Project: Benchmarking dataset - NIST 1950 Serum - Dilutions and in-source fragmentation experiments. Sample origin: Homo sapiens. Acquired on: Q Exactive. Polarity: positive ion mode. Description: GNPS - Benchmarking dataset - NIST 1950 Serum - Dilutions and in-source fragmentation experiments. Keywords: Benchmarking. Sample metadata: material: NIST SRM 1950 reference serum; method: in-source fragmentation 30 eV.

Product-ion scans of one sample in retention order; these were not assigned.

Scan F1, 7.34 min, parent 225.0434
63.9149(0.006) 139.9770(0.008) 176.0701(0.007) 207.0316(0.008)
225.0430(1.000)

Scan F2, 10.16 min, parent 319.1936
56.9651(0.149) 156.8131(0.027) 158.0930(0.030) 319.1944(1.000)

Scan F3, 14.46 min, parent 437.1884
90.9767(0.408) 116.0658(0.027) 217.1841(0.026) 280.3274(0.026)
290.8094(0.033) 301.2114(1.000) 369.1997(0.054) 437.1920(0.317)

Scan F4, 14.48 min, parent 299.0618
239.8976(0.078) 268.9960(0.097) 281.0511(0.103) 283.0293(0.155)
285.0284(0.304) 299.0616(1.000)

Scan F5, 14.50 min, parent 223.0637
76.0344(0.032) 91.0572(0.101) 91.8674(0.056) 135.9718(0.032)
155.9831(0.042) 194.8172(0.032) 207.0319(0.123) 209.0119(0.096)
223.0637(1.000)

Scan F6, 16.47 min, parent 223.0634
68.9116(0.090) 83.0003(0.103) 85.9927(0.088) 91.0573(0.111)
207.0328(0.147) 209.0110(0.141) 223.0634(1.000)

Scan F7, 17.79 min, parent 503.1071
60.0803(0.025) 67.9017(0.022) 73.0470(0.214) 91.0573(0.512)
93.0364(0.028) 129.0530(0.026) 131.1163(0.026) 149.0448(0.426)
167.0553(0.935) 221.0847(0.041) 239.0947(0.156) 281.0510(0.115)
283.0309(0.088) 299.0616(1.000) 306.6790(0.028) 342.9987(0.031)
344.9766(0.293) 359.0288(0.154) 415.0367(0.132)
